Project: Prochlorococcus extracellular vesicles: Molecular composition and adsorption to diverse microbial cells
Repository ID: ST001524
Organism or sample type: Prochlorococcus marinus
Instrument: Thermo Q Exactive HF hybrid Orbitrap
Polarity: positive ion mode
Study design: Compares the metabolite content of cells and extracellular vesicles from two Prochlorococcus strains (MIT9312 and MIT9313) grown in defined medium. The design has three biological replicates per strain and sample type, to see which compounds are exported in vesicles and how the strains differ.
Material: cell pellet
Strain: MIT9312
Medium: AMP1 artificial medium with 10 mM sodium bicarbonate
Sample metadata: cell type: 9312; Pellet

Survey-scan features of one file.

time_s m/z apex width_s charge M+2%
1358 706.339 3.4e5 4 - -
1358 816.249 3.4e5 4 - -
1358 679.273 3.1e5 4 - -
1358 810.743 3.1e5 10 - -
1358 621.856 2.9e5 13 - -
1358 659.277 2.7e5 7 - -
1358 887.266 2.4e5 8 - -
1358 719.304 2.4e5 13 - -
1358 579.866 2.3e5 3 - -
1358 886.806 1.9e5 10 - -
1358 292.918 1.8e5 10 - -
1358 836.757 1.3e5 9 - -
1358 820.821 1.2e5 9 - -
1358 87.092 1.0e5 11 - -
1358 606.293 1.0e5 4 - -
1358 750.804 1.0e5 4 - -
1359 834.286 5.2e5 10 - -
1359 802.820 4.9e5 30 - -
1359 867.258 4.1e5 5 - -
1360 885.296 5.9e5 24 - -
1360 170.983 4.9e5 25 - -
1360 616.852 4.6e5 28 - -
1360 470.870 4.3e5 23 - -
1360 832.313 4.3e5 10 - -
1360 316.907 3.8e5 13 - -
1360 814.277 3.1e5 16 2 -
1360 739.312 3.1e5 13 - -
1360 784.817 3.0e5 9 - -
1360 355.898 2.9e5 10 - -
1360 202.180 1.1e5 6 - -
1361 531.833 5.2e5 27 - -
1361 532.870 5.1e5 33 - -
1361 142.967 5.1e5 34 - -
1361 879.721 4.7e5 5 - -
1361 209.942 4.5e5 34 - -
1361 766.746 4.1e5 24 - -
1361 838.229 3.6e5 17 - -
1361 827.239 3.6e5 18 - -
1361 104.993 1.1e5 13 - -
1361 478.858 7.8e4 8 - -
1362 699.770 4.0e5 23 - -
1362 250.949 3.6e5 19 - -
1362 276.940 3.5e5 23 - -
1362 781.803 2.6e5 13 - -
1362 140.068 2.5e5 16 - -
1362 677.779 2.4e5 5 - -
1362 527.835 1.3e5 25 - -
1362 847.751 1.1e5 10 - -
1363 448.849 4.5e5 13 - -
1363 783.276 2.9e5 9 - -
1363 763.268 2.2e5 17 - -
1363 825.267 2.0e5 4 - -
1363 94.066 1.1e5 12 - -
1364 868.730 6.0e5 23 - -
1364 275.939 5.3e5 38 - -
1364 316.921 5.2e5 33 - -
1364 812.805 4.6e5 13 - -
1364 896.787 3.1e5 13 - -
1364 554.852 2.8e5 33 - -
1364 748.833 2.4e5 11 - -
1364 190.954 2.3e5 21 - -
1364 356.900 2.1e5 17 - -
1364 896.286 6.3e5 18 - -
1364 615.815 6.2e5 25 - -
1364 759.322 5.9e5 6 - -
1364 827.742 5.7e5 12 - -
1364 856.267 4.2e5 4 - -
1364 448.888 3.5e5 29 - -
1364 790.823 3.4e5 14 - -
1364 623.828 3.3e5 11 - -
1364 722.817 2.4e5 12 - -
1364 785.243 1.3e5 26 - -
1364 400.889 1.2e5 5 - -
1364 144.077 9.8e4 6 - -
1365 865.286 6.2e5 24 - -
1365 897.757 5.8e5 24 - -
1365 359.922 5.7e5 38 - -
1365 315.906 5.2e5 33 - -
1365 382.890 4.7e5 34 - -
1365 492.852 3.9e5 29 - -
1365 728.322 3.6e5 14 - -
1365 794.266 3.5e5 5 - -
1365 845.276 3.5e5 11 - -
1365 682.798 3.4e5 7 - -
1365 792.295 3.1e5 14 2 -
1365 722.780 3.0e5 10 - -
1365 460.859 2.5e5 19 - -
1365 660.817 2.3e5 6 - -
1366 665.820 5.7e5 27 - -
1366 656.801 5.5e5 12 - -
1366 594.833 4.7e5 23 - -
1366 761.796 4.5e5 21 - -
1366 102.975 4.3e5 25 - -
1366 583.810 3.8e5 4 - -
1366 224.024 3.7e5 7 - -
1366 528.851 3.1e5 8 - -
1366 750.304 2.7e5 8 - -
1366 772.285 2.4e5 5 - -
1366 95.044 2.3e5 25 - -
1366 741.285 2.2e5 16 - -
1366 88.051 1.1e5 8 - -
1367 823.295 5.2e5 24 - -
1367 790.323 4.3e5 13 - -
1367 510.851 4.3e5 23 - -
1367 876.277 3.6e5 15 - -
1367 700.799 3.5e5 15 - -
1367 422.871 3.2e5 13 - -
1367 601.847 2.7e5 9 - -
1367 876.775 1.3e5 9 - -
1367 396.906 1.1e5 25 - -
1368 866.725 6.3e5 24 - -
1368 687.802 6.2e5 26 - -
1368 773.757 5.7e5 22 - -
1368 888.743 5.2e5 7 - -
1368 843.805 5.1e5 12 - -
1368 315.937 4.7e5 14 - -
1368 421.901 4.6e5 28 - -
1368 717.331 4.0e5 19 - -
1368 865.785 3.9e5 17 - -
1368 832.313 3.6e5 10 - -
1368 576.834 3.5e5 11 - -
1368 761.295 2.4e5 4 - -
1368 824.802 2.1e5 13 - -
1368 225.207 9.2e4 7 - -
1369 421.870 5.6e5 27 - -
1369 90.977 5.6e5 34 - -
1369 196.941 4.4e5 36 - -
1369 356.913 4.0e5 33 - -
1369 598.815 3.5e5 9 - -
1369 678.853 3.5e5 15 - -
1369 849.723 3.3e5 4 - -
1369 292.920 3.2e5 12 - -
1369 616.815 3.2e5 17 - -
1369 293.955 3.2e5 7 - -
1369 675.340 2.9e5 7 - -
1369 697.321 2.8e5 7 - -
1369 828.742 2.6e5 6 - -
1369 224.028 2.6e5 19 - -
1369 868.800 1.4e5 4 - -
1369 708.312 1.3e5 6 - -
1369 590.855 1.3e5 5 - -
1369 426.906 1.3e5 29 - -
1370 721.779 5.9e5 19 - -
1370 806.728 4.5e5 11 - -
1370 355.929 4.5e5 35 - -
1370 743.759 4.4e5 10 1 -
1370 700.835 3.7e5 18 - -
1370 82.027 3.5e5 16 - -
1370 899.730 3.1e5 12 - -
1370 805.258 2.6e5 19 - -
1370 847.248 2.4e5 6 - -
1370 130.969 2.3e5 34 - -
1370 299.905 1.2e5 30 - -
1371 488.869 6.1e5 33 - -
1371 129.333 3.5e5 11 - -
1371 686.331 2.6e5 6 - -
1372 128.576 3.7e5 30 - -
1372 647.782 3.6e5 11 - -
1372 784.781 2.0e5 25 - -
1372 102.034 9.9e4 7 - -
1373 744.797 1.9e5 9 - -
1373 128.876 9.6e4 4 - -
1373 719.745 2.5e5 7 - -
1373 129.031 2.5e5 4 - -
1373 360.878 2.3e5 13 - -
1373 84.064 2.3e5 126 - -
1373 823.737 2.2e5 5 - -
1373 400.870 2.2e5 9 - -
1374 861.780 4.5e5 6 - -
1374 830.780 3.7e5 5 - -
1374 544.829 3.5e5 11 - -
1374 724.817 3.2e5 6 - -
1374 359.881 2.4e5 11 - -
1374 454.842 2.1e5 5 - -
1375 133.076 4.4e5 69 - -
1375 735.807 4.1e5 6 - -
1375 797.808 3.7e5 6 - -
1375 841.771 3.5e5 4 - -
1375 852.762 2.5e5 6 - -
1375 834.724 2.0e5 5 - -
1376 808.799 5.8e5 6 - -
1376 892.781 4.9e5 7 - -
1376 766.809 4.6e5 5 - -
1376 777.800 4.4e5 7 - -
1376 881.789 3.1e5 5 - -
1376 755.818 3.0e5 5 - -
1376 845.715 2.7e5 10 - -
1376 122.547 2.5e5 17 - -
1376 788.789 2.2e5 5 - -
1376 860.697 1.9e5 5 - -
1377 776.768 6.0e5 7 - -
1377 819.790 5.4e5 6 - -
1377 858.778 5.0e5 5 - -
1377 586.783 4.1e5 9 - -
1377 860.748 3.9e5 5 - -
1377 294.906 3.6e5 15 - -
1377 270.900 3.5e5 11 - -
1377 542.807 3.5e5 8 - -
1377 692.747 3.0e5 6 - -
1377 838.719 2.3e5 8 - -
